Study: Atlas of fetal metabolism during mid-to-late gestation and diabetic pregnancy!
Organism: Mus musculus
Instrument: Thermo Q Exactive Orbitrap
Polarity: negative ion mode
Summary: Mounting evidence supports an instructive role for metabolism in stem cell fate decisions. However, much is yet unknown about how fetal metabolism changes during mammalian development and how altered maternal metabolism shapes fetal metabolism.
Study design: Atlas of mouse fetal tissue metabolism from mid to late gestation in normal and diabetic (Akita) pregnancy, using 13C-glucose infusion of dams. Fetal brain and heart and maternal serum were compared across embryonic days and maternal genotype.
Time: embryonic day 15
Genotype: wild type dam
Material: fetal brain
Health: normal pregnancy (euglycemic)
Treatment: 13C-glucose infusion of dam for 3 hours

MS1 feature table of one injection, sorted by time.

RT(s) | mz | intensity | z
342 | 166.0603 | 1.6e4 | -
345 | 116.0611 | 1.3e5 | -
345 | 191.0479 | 9.6e4 | -
345 | 190.9467 | 6.7e4 | -
345 | 122.9661 | 5.1e4 | -
345 | 128.9783 | 3.8e4 | -
345 | 376.1174 | 2.9e4 | -
345 | 298.9128 | 2.9e4 | -
345 | 188.9381 | 2.7e4 | -
345 | 382.0617 | 2.1e4 | -
345 | 166.0458 | 1.7e4 | -
348 | 206.0457 | 9.1e4 | -
348 | 191.0900 | 8.6e4 | -
348 | 250.0359 | 8.2e4 | -
348 | 129.0338 | 5.3e4 | -
348 | 184.9668 | 5.1e4 | -
348 | 391.5704 | 4.1e4 | -
348 | 152.0340 | 3.1e4 | -
348 | 114.0498 | 2.9e4 | -
348 | 279.0979 | 2.8e4 | -
348 | 220.9355 | 2.0e4 | -
348 | 367.1173 | 1.9e4 | -
348 | 345.0219 | 1.6e4 | -
348 | 138.9861 | 1.5e4 | -
348 | 89.0322 | 1.3e4 | -
351 | 784.1484 | 8.8e4 | 1
351 | 165.0755 | 8.4e4 | -
351 | 183.0305 | 7.6e4 | -
351 | 129.0026 | 4.7e4 | -
351 | 276.9310 | 4.3e4 | -
351 | 175.0714 | 3.8e4 | -
351 | 182.9305 | 3.5e4 | -
351 | 192.0869 | 3.0e4 | -
351 | 154.0472 | 2.9e4 | -
351 | 134.9717 | 2.7e4 | -
351 | 455.0959 | 2.4e4 | -
351 | 188.0231 | 2.2e4 | -
351 | 221.0593 | 1.9e4 | -
351 | 400.0899 | 1.7e4 | -
351 | 335.9012 | 1.7e4 | -
